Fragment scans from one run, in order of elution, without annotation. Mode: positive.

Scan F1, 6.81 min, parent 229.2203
# M/Z,I(rel)
83.086,586
89.060,826
95.087,652
101.061,999
103.058,826
111.120,478
115.076,456
124.086,543
125.133,608
139.989,456
148.083,826
177.152,500
189.122,782
205.022,478

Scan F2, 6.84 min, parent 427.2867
# M/Z,I(rel)
85.029,502
165.055,118
165.086,113
226.120,143
226.953,133
303.192,182
336.333,148
385.196,167
387.182,123
410.285,133
424.367,236
425.227,286
425.271,197
427.285,999

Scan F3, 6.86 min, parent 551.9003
# M/Z,I(rel)
117.091,652
155.071,630
175.133,565
213.174,543
241.121,999
248.026,543
291.217,695
308.104,890
349.257,717
400.150,586
444.828,543
455.229,565
464.356,586
481.261,695

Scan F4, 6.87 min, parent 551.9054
# M/Z,I(rel)
89.061,324
117.094,999
118.096,472
124.084,472
175.130,351
186.128,729
212.214,364
215.147,378
233.176,770
369.348,486
381.149,446
392.043,378
541.397,324
544.392,554

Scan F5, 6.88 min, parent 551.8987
# M/Z,I(rel)
117.089,999
171.115,217
184.082,261
186.130,513
193.143,313
301.201,261
331.204,252
337.212,330
351.270,278
405.208,226
462.282,243
521.470,226
525.365,304
549.310,313

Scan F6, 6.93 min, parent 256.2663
# M/Z,I(rel)
102.094,72
112.922,55
120.990,69
130.969,124
142.055,110
171.181,72
219.089,110
239.202,62
256.269,999

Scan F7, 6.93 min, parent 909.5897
# M/Z,I(rel)
135.115,63
163.121,72
181.119,54
289.103,82
295.055,79
365.149,59
680.447,77
723.508,52
768.025,57
826.495,63
863.593,77
876.206,57
907.441,57
909.587,999

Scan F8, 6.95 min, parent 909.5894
# M/Z,I(rel)
208.052,63
215.140,79
274.125,63
417.400,73
431.871,67
450.159,63
585.067,69
693.495,71
769.522,63
801.839,63
863.588,92
905.648,77
906.650,85
909.583,999

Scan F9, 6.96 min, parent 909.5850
# M/Z,I(rel)
87.043,121
144.111,62
299.150,62
323.208,60
415.235,68
416.247,72
475.229,62
565.062,60
863.580,145
863.629,79
864.585,102
905.631,136
907.644,66
909.585,999

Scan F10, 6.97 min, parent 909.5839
# M/Z,I(rel)
87.044,88
185.138,63
226.120,71
230.147,59
269.241,57
330.085,53
519.284,48
535.221,46
676.453,65
789.731,117
862.756,53
863.567,130
906.664,52
909.583,999

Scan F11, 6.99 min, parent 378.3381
# M/Z,I(rel)
80.948,74
86.098,93
89.055,77
118.085,52
120.998,68
127.114,81
131.073,81
232.065,81
329.201,81
335.678,87
337.153,71
360.338,52
369.679,116
378.340,999

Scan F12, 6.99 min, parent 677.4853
# M/Z,I(rel)
156.051,65
184.080,65
242.289,73
251.934,68
337.102,63
365.139,183
404.235,68
536.590,93
537.478,73
538.525,244
539.546,253
613.585,65
630.059,85
677.494,999

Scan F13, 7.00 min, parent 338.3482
# M/Z,I(rel)
82.032,158
83.091,138
86.102,188
115.095,119
120.859,203
134.997,158
149.127,168
229.063,148
256.269,119
268.266,134
293.074,134
294.164,119
296.164,129
338.347,999

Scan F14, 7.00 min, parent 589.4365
# M/Z,I(rel)
262.174,61
299.143,126
303.171,65
343.173,423
346.197,75
441.325,69
463.213,89
464.234,89
498.003,65
519.292,65
530.356,69
587.300,115
587.400,95
589.435,999

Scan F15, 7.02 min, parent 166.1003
# M/Z,I(rel)
80.949,46
83.059,51
84.048,57
102.971,64
105.076,66
107.013,68
120.983,57
124.089,999
125.067,64
125.087,123
125.112,62
125.979,55
156.039,51
166.102,957

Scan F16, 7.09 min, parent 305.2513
# M/Z,I(rel)
93.070,160
95.085,228
105.072,133
121.103,128
147.118,111
151.149,114
165.170,109
177.167,204
207.144,195
221.159,223
259.217,195
269.235,204
287.249,149
305.252,999

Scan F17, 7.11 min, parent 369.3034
# M/Z,I(rel)
85.065,109
95.051,63
124.090,60
169.035,54
206.094,83
207.101,77
247.179,94
269.261,63
274.169,80
282.278,83
307.145,69
347.053,60
351.289,86
369.304,999

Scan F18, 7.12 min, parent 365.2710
# M/Z,I(rel)
108.063,93
111.046,77
134.071,63
144.997,96
151.103,195
167.022,74
207.177,63
226.956,143
251.868,60
264.271,74
321.153,69
333.022,69
347.355,71
365.273,999

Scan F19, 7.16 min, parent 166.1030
# M/Z,I(rel)
81.044,59
84.962,55
109.000,67
123.093,89
124.089,999
125.049,55
125.091,109
148.092,47
151.006,45
166.101,949

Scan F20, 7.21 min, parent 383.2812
# M/Z,I(rel)
87.038,73
88.077,80
107.051,114
110.108,104
128.957,114
186.082,108
189.114,97
213.120,97
239.068,73
321.228,87
322.277,83
323.195,94
334.855,94
383.283,999

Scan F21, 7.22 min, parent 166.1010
# M/Z,I(rel)
83.061,39
124.089,829
125.073,54
162.007,41
166.100,999

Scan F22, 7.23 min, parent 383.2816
# M/Z,I(rel)
109.103,67
164.102,70
165.136,70
233.136,102
255.989,64
279.211,111
298.991,89
312.163,105
316.955,89
317.207,67
349.061,102
372.866,105
381.209,80
383.285,999

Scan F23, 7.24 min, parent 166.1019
# M/Z,I(rel)
124.089,450
125.072,153
125.089,176
126.072,96
149.061,42
150.065,39
151.011,64
166.099,999

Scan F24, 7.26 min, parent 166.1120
# M/Z,I(rel)
108.004,94
121.974,56
124.066,76
124.089,999
125.069,59
125.090,76
138.097,85
140.085,88
148.086,237
160.971,56

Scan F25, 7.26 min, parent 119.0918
# M/Z,I(rel)
96.995,599
115.966,338
119.090,999

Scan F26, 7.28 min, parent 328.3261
# M/Z,I(rel)
95.083,55
135.003,70
144.051,53
149.058,80
149.132,59
165.117,57
208.139,78
238.113,93
268.979,57
310.312,55
310.684,93
311.299,99
326.362,53
328.325,999

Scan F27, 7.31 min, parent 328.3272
# M/Z,I(rel)
81.070,60
85.103,77
123.082,75
149.059,64
153.062,60
211.035,66
244.144,53
254.166,68
255.127,49
282.299,51
310.327,109
311.299,118
326.382,58
328.328,999

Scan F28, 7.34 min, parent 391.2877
# M/Z,I(rel)
130.973,51
135.045,59
140.997,57
187.053,61
222.020,51
233.082,57
244.124,78
264.857,53
303.221,55
303.252,68
345.182,55
351.169,53
389.261,135
391.287,999

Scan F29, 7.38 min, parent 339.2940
# M/Z,I(rel)
125.021,60
187.105,41
192.046,70
256.058,64
306.245,60
323.117,56
337.108,999
337.198,85

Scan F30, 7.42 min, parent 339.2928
# M/Z,I(rel)
165.167,32
263.248,32
337.111,785
337.287,113
339.292,999

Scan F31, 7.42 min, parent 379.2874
# M/Z,I(rel)
95.086,48
99.081,68
118.085,80
171.109,43
195.127,92
196.977,63
279.154,43
305.239,51
317.991,89
353.182,77
363.285,51
377.247,63
377.316,87
379.287,999

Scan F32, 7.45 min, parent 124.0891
# M/Z,I(rel)
83.058,14
84.044,20
124.089,999

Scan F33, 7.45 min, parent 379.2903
# M/Z,I(rel)
123.078,87
131.087,70
133.088,117
177.062,84
223.105,94
237.023,97
263.846,70
305.270,80
319.219,84
321.146,80
333.269,77
335.056,74
363.316,67
379.286,999

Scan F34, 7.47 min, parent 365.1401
# M/Z,I(rel)
90.974,80
136.099,72
143.087,61
182.122,61
192.111,83
216.990,69
230.924,83
265.134,72
281.099,83
319.369,74
319.860,85
345.202,63
363.148,121
365.140,999

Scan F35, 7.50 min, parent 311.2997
# M/Z,I(rel)
81.072,51
82.943,45
88.075,43
95.083,53
97.104,77
113.132,47
171.012,51
187.099,51
247.254,143
265.260,115
270.282,999
271.285,120
309.137,69
311.297,85

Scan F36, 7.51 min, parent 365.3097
# M/Z,I(rel)
115.083,107
128.962,111
158.967,77
158.994,111
162.996,85
184.887,85
190.019,103
195.138,111
243.106,88
253.109,70
313.978,77
318.979,70
363.258,133
365.309,999

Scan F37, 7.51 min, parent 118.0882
# M/Z,I(rel)
91.056,40
118.088,999

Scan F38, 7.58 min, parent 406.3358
# M/Z,I(rel)
95.039,218
133.089,218
143.067,201
164.074,193
166.087,218
231.057,234
239.095,258
339.235,274
347.291,193
349.081,185
357.249,306
360.323,999
361.336,258
376.287,226

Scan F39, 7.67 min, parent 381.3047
# M/Z,I(rel)
80.947,46
132.989,44
181.054,44
189.009,46
205.106,52
223.210,46
255.127,44
295.157,44
339.183,75
341.212,58
349.272,64
379.141,42
379.178,52
381.304,999

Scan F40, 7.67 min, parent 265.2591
# M/Z,I(rel)
83.064,96
83.084,93
85.061,68
96.093,71
97.103,59
109.102,158
121.100,139
139.115,62
181.163,121
195.976,62
206.142,65
207.133,74
239.979,65
265.259,999

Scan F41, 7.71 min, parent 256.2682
# M/Z,I(rel)
97.101,49
98.093,73
111.046,81
111.117,96
143.113,67
195.137,46
200.873,49
211.129,84
214.111,73
237.189,52
238.258,142
256.269,999

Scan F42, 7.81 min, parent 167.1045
# M/Z,I(rel)
84.048,99
107.974,49
108.065,99
123.119,49
124.089,999
125.090,208
129.869,41
147.089,65
150.068,106
167.102,140

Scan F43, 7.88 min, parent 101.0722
# M/Z,I(rel)
83.086,101
101.072,999

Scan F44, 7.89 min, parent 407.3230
# M/Z,I(rel)
148.938,66
165.020,53
169.035,55
185.082,80
209.122,69
254.989,55
284.009,44
305.138,55
305.221,69
337.114,136
354.029,108
359.178,77
405.008,77
407.318,999

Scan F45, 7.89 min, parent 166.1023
# M/Z,I(rel)
83.065,52
124.049,23
124.089,558
125.080,71
148.091,44
149.075,32
166.101,999

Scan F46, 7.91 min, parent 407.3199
# M/Z,I(rel)
125.060,144
172.124,100
195.960,82
195.982,62
217.839,82
230.989,62
254.055,62
335.163,75
342.009,51
350.149,72
361.401,82
385.833,59
391.127,54
407.323,999

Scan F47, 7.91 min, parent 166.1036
# M/Z,I(rel)
82.027,53
84.046,48
97.077,37
123.885,34
124.090,738
125.081,124
126.065,83
148.087,34
149.137,42
166.101,999

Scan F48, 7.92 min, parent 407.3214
# M/Z,I(rel)
85.104,70
135.044,67
155.108,64
187.101,67
217.105,62
244.040,73
249.157,64
264.275,152
323.871,64
334.203,82
405.186,85
405.264,79
405.394,73
407.320,999

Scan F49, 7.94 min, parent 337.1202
# M/Z,I(rel)
80.945,676
97.099,823
109.104,735
152.016,999
184.891,793
192.997,940
201.017,676
318.129,470
326.736,940

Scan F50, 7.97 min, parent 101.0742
# M/Z,I(rel)
83.085,106
97.014,88
101.073,999

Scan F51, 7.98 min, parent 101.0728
# M/Z,I(rel)
100.113,154
101.072,999

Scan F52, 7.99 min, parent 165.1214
# M/Z,I(rel)
80.947,54
83.062,47
124.066,67
124.089,999
125.087,47
135.971,75
138.092,62
148.092,65
149.087,78
165.119,384

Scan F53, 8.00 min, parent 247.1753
# M/Z,I(rel)
118.090,80
124.090,999
143.095,100
146.112,70
148.085,153
161.095,83
163.104,80
189.113,53
214.097,70
224.993,60
230.140,83

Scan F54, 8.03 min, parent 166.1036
# M/Z,I(rel)
84.058,41
107.063,70
124.089,999
125.088,45
126.075,64
133.986,44
148.090,59
166.101,840

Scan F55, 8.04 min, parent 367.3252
# M/Z,I(rel)
80.023,127
107.969,62
113.140,96
123.047,50
160.065,50
178.028,55
196.946,60
205.146,57
237.102,60
239.134,57
283.154,48
311.029,96
365.148,198
367.324,999

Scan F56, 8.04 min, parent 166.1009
# M/Z,I(rel)
84.043,36
107.062,47
124.064,44
124.089,889
124.158,42
125.086,101
148.094,92
149.092,42
150.072,72
166.100,999

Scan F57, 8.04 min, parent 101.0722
# M/Z,I(rel)
83.086,152
97.999,56
101.072,999

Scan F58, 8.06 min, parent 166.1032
# M/Z,I(rel)
84.058,53
123.111,55
124.089,829
125.058,56
125.074,92
125.089,65
149.071,44
166.102,999

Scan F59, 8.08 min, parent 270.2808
# M/Z,I(rel)
83.060,608
85.105,977
123.119,652
130.998,999
150.109,673
154.092,434
161.041,521
174.081,500
230.146,391
231.151,478
259.024,608

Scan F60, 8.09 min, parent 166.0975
# M/Z,I(rel)
84.047,229
104.997,54
107.059,36
108.066,36
124.089,818
125.085,147
126.144,46
136.099,39
148.077,69
148.092,58
149.078,54
150.074,36
152.894,51
166.101,999

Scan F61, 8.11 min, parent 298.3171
# M/Z,I(rel)
85.037,63
90.977,65
119.087,56
184.894,103
186.826,68
203.088,44
204.101,65
213.119,51
214.097,49
214.135,40
229.116,40
238.011,54
240.132,47
298.317,999

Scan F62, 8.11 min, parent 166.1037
# M/Z,I(rel)
81.046,46
107.061,48
108.008,73
124.089,999
132.068,57
150.108,65
166.101,863

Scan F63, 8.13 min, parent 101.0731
# M/Z,I(rel)
83.088,169
101.073,999

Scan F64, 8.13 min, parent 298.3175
# M/Z,I(rel)
83.087,26
169.078,34
184.892,120
211.096,27
231.128,24
237.037,27
239.250,39
252.875,24
256.908,37
257.259,67
269.152,34
283.189,43
298.318,999

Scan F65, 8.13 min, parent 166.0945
# M/Z,I(rel)
83.062,46
120.071,41
124.090,999
125.074,94
149.075,44

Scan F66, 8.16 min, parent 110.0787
# M/Z,I(rel)
79.000,144
88.006,235
97.011,999

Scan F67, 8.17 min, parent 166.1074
# M/Z,I(rel)
108.081,43
122.088,45
123.081,45
124.089,999
125.073,87
125.085,78
148.091,103
149.071,51

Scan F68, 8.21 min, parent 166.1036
# M/Z,I(rel)
81.044,76
84.047,131
107.068,50
110.083,43
124.090,999
125.088,104
126.076,44
137.080,58
166.101,936

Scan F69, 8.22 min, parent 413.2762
# M/Z,I(rel)
75.048,71
81.073,78
86.998,61
135.118,61
169.036,59
177.054,88
179.076,61
213.171,103
276.959,71
283.123,64
369.226,59
372.213,59
411.327,73
413.274,999

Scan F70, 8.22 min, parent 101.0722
# M/Z,I(rel)
83.082,111
101.072,999

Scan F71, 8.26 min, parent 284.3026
# M/Z,I(rel)
80.947,78
83.087,87
90.978,126
97.099,69
141.123,81
158.971,48
159.039,69
164.100,54
169.037,48
184.077,51
224.148,69
228.155,78
269.087,57
284.305,999

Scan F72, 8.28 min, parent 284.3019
# M/Z,I(rel)
80.950,173
110.112,95
148.943,64
151.017,89
157.094,72
158.965,67
202.117,78
216.930,109
239.998,64
243.125,78
248.909,67
252.278,81
265.262,100
284.304,999

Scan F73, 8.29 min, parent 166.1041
# M/Z,I(rel)
84.047,51
107.060,62
109.004,54
123.097,42
124.089,999
125.080,115
148.093,56
149.079,46
166.101,972

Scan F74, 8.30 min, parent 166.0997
# M/Z,I(rel)
84.046,69
88.869,28
124.090,570
125.084,98
148.087,35
166.102,999

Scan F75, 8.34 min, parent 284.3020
# M/Z,I(rel)
80.947,70
83.086,65
90.978,124
95.051,44
97.105,126
158.965,65
168.039,41
200.111,44
216.927,95
252.916,67
267.003,46
267.179,67
284.305,999

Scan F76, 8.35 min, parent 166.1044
# M/Z,I(rel)
124.089,965
125.088,75
148.093,39
149.099,44
166.103,999

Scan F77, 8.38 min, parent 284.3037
# M/Z,I(rel)
82.076,72
82.947,70
83.084,57
84.083,72
90.976,63
164.090,59
181.166,53
191.087,74
216.116,61
216.921,65
243.110,72
246.082,55
259.110,61
284.300,999

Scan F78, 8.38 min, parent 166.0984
# M/Z,I(rel)
85.034,40
116.958,60
121.035,32
124.091,809
125.089,118
148.089,39
166.102,999

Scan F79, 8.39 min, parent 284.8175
# M/Z,I(rel)
86.108,710
93.071,736
107.088,999
130.122,815
139.992,736
174.058,684
181.096,605
216.929,473
225.105,526
247.253,552
265.251,815
269.152,684
283.197,579
284.817,500

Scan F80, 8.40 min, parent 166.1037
# M/Z,I(rel)
84.046,40
107.062,46
109.071,29
123.106,37
124.090,611
125.088,72
148.088,119
166.103,999

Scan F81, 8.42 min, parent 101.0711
# M/Z,I(rel)
83.089,185
101.074,999

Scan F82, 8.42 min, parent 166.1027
# M/Z,I(rel)
107.061,57
124.089,953
125.073,87
148.091,182
166.103,999

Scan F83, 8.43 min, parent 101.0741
# M/Z,I(rel)
83.087,80
101.073,999

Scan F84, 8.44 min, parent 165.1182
# M/Z,I(rel)
84.043,75
107.063,181
108.082,75
121.079,94
124.091,999
125.085,133
148.848,57
149.078,97
165.116,610

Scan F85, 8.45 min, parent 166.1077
# M/Z,I(rel)
83.061,62
107.062,62
124.090,947
125.088,115
126.076,39
148.090,86
166.104,999

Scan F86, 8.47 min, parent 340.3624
# M/Z,I(rel)
80.946,43
88.077,34
129.083,46
209.084,39
210.120,32
265.113,37
274.888,37
278.140,45
294.860,34
327.205,37
338.126,62
338.216,36
338.335,34
340.363,999

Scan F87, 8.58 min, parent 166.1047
# M/Z,I(rel)
81.026,43
83.060,60
85.076,45
123.094,56
124.087,999
125.083,175
148.084,46
149.078,74

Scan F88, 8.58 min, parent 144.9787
# M/Z,I(rel)
101.071,42
117.961,40
121.966,999
123.962,107
131.961,332
144.982,323

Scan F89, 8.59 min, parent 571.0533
# M/Z,I(rel)
123.113,140
152.010,109
169.958,163
253.091,120
265.147,117
273.187,124
284.816,148
284.991,136
325.784,117
342.219,175
483.402,113
505.337,136
569.309,214
571.057,999

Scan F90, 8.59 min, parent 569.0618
# M/Z,I(rel)
87.038,552
115.076,432
178.144,492
215.143,716
265.284,432
281.298,492
291.223,537
312.194,432
312.318,537
337.102,999
362.922,611
496.839,552
566.013,626
567.367,671

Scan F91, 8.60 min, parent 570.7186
# M/Z,I(rel)
81.029,149
88.050,73
99.047,100
106.967,73
117.088,196
157.085,68
166.129,75
178.212,107
184.889,83
186.126,162
247.834,137
563.706,75
565.811,87
570.720,999

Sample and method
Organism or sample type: Homo sapiens
Acquired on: impact
Time: day 6
Material: feces
Extract: ethanol-water (9:1)
Clinical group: healthy
Method: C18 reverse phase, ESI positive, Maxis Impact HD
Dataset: Malawi Legume Study
Keywords: Stool, metabolomics
Repository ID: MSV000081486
